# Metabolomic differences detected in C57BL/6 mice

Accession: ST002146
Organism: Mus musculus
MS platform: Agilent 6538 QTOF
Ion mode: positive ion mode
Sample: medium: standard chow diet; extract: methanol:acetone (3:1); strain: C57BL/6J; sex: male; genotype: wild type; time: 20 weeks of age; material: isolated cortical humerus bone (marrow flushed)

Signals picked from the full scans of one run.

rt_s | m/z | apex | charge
270 | 615.923 | 2.7e3 | -
270 | 620.870 | 2.5e3 | -
270 | 552.883 | 2.5e3 | -
270 | 149.110 | 1.8e3 | -
271 | 321.928 | 1.0e4 | -
271 | 305.957 | 8.2e3 | -
271 | 484.899 | 2.8e3 | -
271 | 660.380 | 2.7e3 | -
271 | 636.847 | 2.4e3 | -
271 | 531.833 | 2.0e3 | -
271 | 313.898 | 1.8e3 | -
271 | 158.959 | 1.4e3 | -
273 | 134.093 | 8.0e3 | -
273 | 337.902 | 6.7e3 | -
273 | 812.513 | 4.4e3 | 1
273 | 693.871 | 2.3e3 | -
273 | 405.892 | 2.1e3 | -
273 | 389.916 | 2.0e3 | -
273 | 583.847 | 1.6e3 | -
273 | 500.874 | 1.6e3 | -
274 | 106.112 | 9.8e3 | -
274 | 232.891 | 3.0e3 | -
274 | 237.971 | 2.7e3 | -
274 | 473.874 | 2.2e3 | -
274 | 353.877 | 2.2e3 | -
274 | 525.891 | 2.2e3 | -
274 | 447.879 | 2.1e3 | -
274 | 541.866 | 2.0e3 | -
274 | 323.928 | 2.0e3 | -
274 | 216.918 | 1.8e3 | -
274 | 245.133 | 1.7e3 | -
275 | 692.369 | 8.4e3 | 2
275 | 138.097 | 8.4e3 | -
275 | 111.088 | 8.3e3 | -
275 | 242.922 | 7.0e3 | -
275 | 226.948 | 4.2e3 | -
275 | 253.945 | 3.3e3 | -
275 | 269.917 | 3.0e3 | -
275 | 676.393 | 2.6e3 | 2
275 | 151.126 | 2.4e3 | -
275 | 251.203 | 2.3e3 | -
275 | 240.025 | 2.2e3 | -
275 | 515.858 | 2.2e3 | -
275 | 285.894 | 2.1e3 | -
275 | 446.879 | 1.6e3 | -
277 | 684.376 | 7.7e3 | -
277 | 109.081 | 2.8e3 | -
277 | 391.043 | 2.1e3 | -
277 | 174.934 | 2.1e3 | -
277 | 305.148 | 2.0e3 | -
278 | 198.125 | 2.0e3 | -
278 | 339.900 | 1.6e3 | -
279 | 393.185 | 9.4e3 | 2
279 | 339.003 | 6.8e3 | -
279 | 829.373 | 4.0e3 | -
279 | 407.014 | 3.3e3 | -
279 | 312.033 | 3.1e3 | -
279 | 845.342 | 1.5e3 | -
281 | 354.977 | 5.4e3 | -
281 | 329.087 | 4.7e3 | -
281 | 323.033 | 4.5e3 | -
281 | 189.072 | 3.1e3 | -
281 | 135.102 | 2.5e3 | -
281 | 159.090 | 2.1e3 | -
281 | 317.209 | 1.9e3 | -
281 | 259.999 | 1.9e3 | -
281 | 356.979 | 1.8e3 | -
282 | 328.009 | 6.7e3 | -
282 | 345.061 | 6.5e3 | -
282 | 343.983 | 4.9e3 | -
282 | 299.037 | 4.8e3 | -
282 | 146.056 | 4.4e3 | -
282 | 413.070 | 4.4e3 | -
282 | 249.058 | 3.2e3 | -
282 | 283.066 | 3.2e3 | -
282 | 115.048 | 3.0e3 | -
282 | 265.031 | 2.8e3 | -
282 | 397.098 | 2.6e3 | -
282 | 690.376 | 2.2e3 | -
282 | 305.154 | 2.1e3 | -
282 | 492.079 | 1.8e3 | -
282 | 396.966 | 1.7e3 | -
282 | 208.152 | 1.5e3 | -
284 | 210.043 | 1.3e4 | 1
284 | 222.164 | 9.0e3 | -
284 | 776.548 | 7.7e3 | 1
284 | 774.534 | 6.7e3 | 1
284 | 200.064 | 6.0e3 | -
284 | 251.198 | 5.5e3 | -
284 | 261.083 | 4.7e3 | -
284 | 163.112 | 4.6e3 | -
284 | 706.395 | 4.6e3 | 2
284 | 798.527 | 4.5e3 | 1
284 | 144.079 | 4.3e3 | -
284 | 361.038 | 2.8e3 | -
284 | 281.005 | 2.8e3 | -
284 | 239.099 | 2.8e3 | -
284 | 359.955 | 2.7e3 | -
284 | 230.155 | 2.4e3 | -
284 | 205.093 | 2.4e3 | -
284 | 429.048 | 2.4e3 | -
284 | 834.487 | 1.8e3 | -
284 | 217.103 | 1.5e3 | -
285 | 770.503 | 1.1e4 | 1
285 | 131.046 | 8.6e3 | -
285 | 231.164 | 7.5e3 | -
285 | 267.107 | 5.2e3 | -
285 | 772.512 | 4.5e3 | 1
285 | 752.547 | 4.4e3 | 1
285 | 193.120 | 3.0e3 | -
285 | 838.522 | 2.4e3 | 1
285 | 244.148 | 2.1e3 | -
285 | 949.496 | 2.0e3 | -
285 | 876.471 | 1.6e3 | -
285 | 370.951 | 1.4e3 | -
286 | 266.193 | 1.2e4 | -
286 | 288.174 | 1.0e4 | 1
286 | 304.147 | 6.3e3 | -
286 | 724.516 | 5.8e3 | 1
286 | 750.535 | 5.7e3 | 1
286 | 909.534 | 5.6e3 | 1
286 | 746.501 | 4.1e3 | -
286 | 338.247 | 3.2e3 | -
286 | 947.491 | 2.8e3 | -
286 | 931.518 | 2.4e3 | -
286 | 933.529 | 2.3e3 | -
286 | 463.049 | 2.2e3 | -
286 | 923.611 | 2.1e3 | -
286 | 850.464 | 1.9e3 | -
286 | 963.467 | 1.6e3 | -
286 | 203.135 | 1.6e3 | -
288 | 509.080 | 8.5e3 | -
288 | 147.041 | 8.1e3 | -
288 | 852.480 | 7.4e3 | 1
288 | 471.122 | 7.1e3 | -
288 | 836.509 | 6.8e3 | 1
288 | 178.020 | 6.6e3 | -
288 | 169.168 | 6.5e3 | -
288 | 810.492 | 6.2e3 | 1
288 | 714.376 | 5.9e3 | 2
288 | 487.100 | 5.4e3 | -
288 | 828.482 | 5.3e3 | 1
288 | 683.494 | 4.8e3 | -
288 | 826.471 | 4.5e3 | 1
288 | 493.105 | 4.4e3 | -
288 | 837.505 | 3.3e3 | -
288 | 525.054 | 3.2e3 | -
288 | 925.510 | 3.1e3 | 1
288 | 243.991 | 2.6e3 | -
288 | 241.152 | 2.4e3 | -
288 | 920.466 | 2.3e3 | 1
288 | 393.958 | 1.9e3 | -
288 | 195.992 | 1.6e3 | -
289 | 310.218 | 1.2e4 | 1
289 | 802.472 | 1.2e4 | 1
289 | 788.505 | 1.0e4 | -
289 | 768.544 | 8.5e3 | 1
289 | 182.075 | 8.2e3 | -
289 | 824.452 | 5.5e3 | 1
289 | 808.473 | 4.4e3 | -
289 | 868.454 | 3.6e3 | 1
289 | 349.176 | 3.2e3 | -
289 | 840.427 | 2.8e3 | 1
289 | 741.511 | 2.1e3 | -
289 | 172.130 | 1.6e3 | -
289 | 892.433 | 1.5e3 | -
290 | 257.990 | 1.0e4 | -
290 | 310.052 | 8.9e3 | -
290 | 332.034 | 6.9e3 | -
290 | 803.468 | 6.3e3 | 1
290 | 227.966 | 3.3e3 | -
290 | 343.958 | 3.0e3 | -
290 | 778.468 | 2.2e3 | -
290 | 763.491 | 2.2e3 | -
290 | 350.171 | 2.0e3 | -
290 | 454.164 | 1.9e3 | -
292 | 406.214 | 1.0e4 | 2
292 | 363.978 | 8.2e3 | -
292 | 354.244 | 8.1e3 | 1
292 | 279.997 | 5.6e3 | -
292 | 220.059 | 5.5e3 | -
292 | 326.028 | 5.2e3 | -
292 | 376.221 | 4.4e3 | -
292 | 451.160 | 3.6e3 | -
292 | 106.062 | 3.4e3 | -
292 | 168.156 | 3.3e3 | -
292 | 315.014 | 2.3e3 | -
292 | 365.978 | 2.1e3 | -
292 | 350.008 | 2.0e3 | -
292 | 190.011 | 1.8e3 | -
292 | 205.985 | 1.7e3 | -
293 | 807.416 | 1.0e4 | -
293 | 789.433 | 1.0e4 | -
293 | 489.113 | 9.1e3 | 1
293 | 473.140 | 8.7e3 | -
293 | 295.972 | 6.5e3 | -
293 | 527.072 | 6.2e3 | -
293 | 744.545 | 4.4e3 | -
293 | 495.123 | 4.4e3 | -
293 | 740.507 | 3.5e3 | -
